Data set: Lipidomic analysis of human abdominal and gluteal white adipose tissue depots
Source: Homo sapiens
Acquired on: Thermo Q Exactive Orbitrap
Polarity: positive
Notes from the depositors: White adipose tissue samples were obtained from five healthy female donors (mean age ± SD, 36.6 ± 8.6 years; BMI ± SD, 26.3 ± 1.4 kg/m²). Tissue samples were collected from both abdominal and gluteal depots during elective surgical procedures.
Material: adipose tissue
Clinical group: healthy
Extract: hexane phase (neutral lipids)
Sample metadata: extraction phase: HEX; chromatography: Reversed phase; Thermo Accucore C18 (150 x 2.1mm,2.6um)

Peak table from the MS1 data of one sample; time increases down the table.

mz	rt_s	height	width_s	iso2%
834.6153	187	6.2e4	120	-
297.0828	187	5.8e4	19	-
464.3593	190	1.2e6	552	-
380.3377	190	4.6e5	16	-
363.3109	190	2.0e5	13	-
530.3700	190	1.4e5	16	-
408.2858	190	5.4e4	19	-
754.6195	190	5.3e4	125	-
656.5120	190	4.9e4	21	-
331.3405	190	4.9e4	37	-
740.6038	190	4.3e4	13	-
285.3350	192	1.9e5	181	-
542.4079	192	5.3e4	130	-
671.5660	192	4.3e4	13	-
516.3908	195	6.8e5	13	-
482.4061	195	5.9e5	224	-
319.2847	195	4.7e5	16	-
336.3113	195	4.6e5	16	-
456.3326	195	1.5e5	11	-
491.1128	195	8.0e4	184	-
369.3845	195	7.7e4	45	-
602.9309	195	6.7e4	59	-
306.3005	195	6.4e4	48	-
426.3248	195	6.4e4	48	-
658.5109	198	2.3e5	243	-
330.3371	198	2.3e5	144	-
352.3215	198	1.3e5	11	-
376.2705	198	1.1e5	13	-
790.5895	198	1.0e5	165	-
376.3260	198	6.9e4	69	-
385.3793	198	6.5e4	43	-
557.4449	198	5.6e4	43	-
284.3316	200	9.4e5	216	-
275.2586	200	3.6e5	16	-
728.4890	200	2.2e5	11	-
270.3160	200	8.7e4	128	-
703.5405	200	7.6e4	125	-
492.8664	200	7.2e4	88	-
320.3164	200	6.6e4	11	-
702.4949	203	1.2e6	13	-
420.3328	203	7.2e5	533	-
772.5434	203	4.5e5	698	-
746.5636	203	1.3e5	178	-
323.1855	203	1.1e5	11	-
615.4867	203	1.0e5	112	-
292.2850	203	9.7e4	13	-
304.8961	203	7.7e4	200	-
280.1630	203	4.9e4	83	-
287.2222	203	4.8e4	16	-
430.8546	203	4.6e4	32	-
438.3798	206	8.4e5	85	-
472.3642	206	7.4e5	13	-
315.2325	206	7.0e5	11	-
570.4581	206	4.0e5	243	-
267.1232	206	2.4e5	11	-
792.7090	206	6.7e4	216	-
663.4546	206	6.1e4	77	-
754.6194	206	5.5e4	45	-
752.6047	206	5.5e4	61	-
476.3962	206	4.9e4	21	-
603.5350	208	6.0e4	21	-
329.2524	208	5.2e4	24	-
797.7428	208	4.9e4	21	-
337.2354	211	1.6e6	11	-
360.3113	211	9.2e5	13	-
332.2800	211	5.0e5	11	-
402.3586	211	6.8e4	82	-
513.0955	211	5.3e4	85	-
379.9172	211	4.7e4	35	-
428.3380	216	6.3e5	11	-
394.3535	219	5.9e5	120	-
430.3901	219	2.1e5	24	-
485.3615	219	1.5e5	13	-
328.3579	219	9.7e4	123	-
427.3579	219	8.3e4	11	-
425.2884	219	7.6e4	19	-
490.4125	219	5.5e4	77	-
637.3061	222	1.8e5	136	-
531.4097	222	5.5e4	11	-
251.1647	224	5.8e4	48	-
519.4090	224	4.8e4	21	-
548.3475	224	4.2e4	11	-
377.3269	227	1.2e5	219	-
373.9003	230	9.1e4	413	-
474.3436	230	6.8e4	208	-
654.3331	232	6.8e5	147	9
375.3224	232	3.4e5	152	-
384.3114	232	3.3e5	11	-
418.3172	232	2.9e5	11	-
353.3421	232	2.2e5	16	-
446.3484	232	1.2e5	198	-
638.3097	232	6.8e4	96	-
682.3643	235	2.8e5	184	-
370.3687	235	9.8e4	21	-
322.1865	235	7.2e4	83	-
624.4587	235	6.6e4	29	-
482.8565	235	5.5e4	27	-
350.3270	238	3.4e5	104	-
400.1821	238	1.2e5	208	-
628.4996	238	8.3e4	112	-
